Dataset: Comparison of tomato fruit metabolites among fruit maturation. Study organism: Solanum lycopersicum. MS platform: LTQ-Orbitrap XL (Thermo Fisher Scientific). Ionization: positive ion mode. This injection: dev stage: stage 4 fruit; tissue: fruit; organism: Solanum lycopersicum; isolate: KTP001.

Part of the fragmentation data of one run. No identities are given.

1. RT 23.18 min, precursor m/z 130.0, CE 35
83.8 25
101.8 1
112.0 1
129.9 100

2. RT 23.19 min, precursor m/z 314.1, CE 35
145.0 5
176.9 100

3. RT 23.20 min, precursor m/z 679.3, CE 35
401.2 3
464.1 8
490.1 7
508.1 10
522.1 26
603.2 4
611.2 3
619.1 4
629.2 9
643.2 8
647.1 100
661.1 5

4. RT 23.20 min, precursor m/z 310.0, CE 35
113.8 2
201.9 4
203.9 8
207.9 3
208.9 3
243.9 17
245.2 5
246.0 26
247.0 5
267.8 37
281.9 97
292.1 7
309.9 100

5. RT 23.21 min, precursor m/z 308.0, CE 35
174.8 3
201.9 10
209.0 4
243.9 32
245.0 14
246.0 3
265.8 34
266.9 4
273.0 3
279.9 78
280.9 10
289.9 9
290.8 5
308.0 100

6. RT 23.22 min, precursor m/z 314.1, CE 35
144.9 4
176.9 100

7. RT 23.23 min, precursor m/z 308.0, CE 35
174.8 3
201.9 16
208.1 6
209.0 4
237.7 2
243.9 33
244.9 10
246.0 5
263.0 5
265.8 21
279.9 73
281.0 15
289.9 6
308.0 100

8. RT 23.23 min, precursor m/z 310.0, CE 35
114.0 3
174.8 2
176.9 2
201.9 4
203.9 9
207.9 3
209.0 2
244.0 17
246.0 35
246.9 3
267.8 33
281.9 80
292.0 8
309.9 100

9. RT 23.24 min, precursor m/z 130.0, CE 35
83.8 27
101.9 1
112.0 1
129.9 100

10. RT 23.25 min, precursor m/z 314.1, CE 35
144.9 4
176.9 100

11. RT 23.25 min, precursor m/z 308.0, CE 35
180.0 2
201.8 21
202.7 2
209.1 5
209.9 3
244.0 54
244.8 9
263.2 5
265.9 31
267.1 4
280.0 74
281.0 10
290.1 12
308.0 100

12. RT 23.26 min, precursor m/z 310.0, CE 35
113.9 3
201.9 4
203.8 8
208.0 3
209.1 3
244.0 15
245.2 3
246.0 25
247.0 4
267.8 39
281.9 89
292.0 8
309.9 100
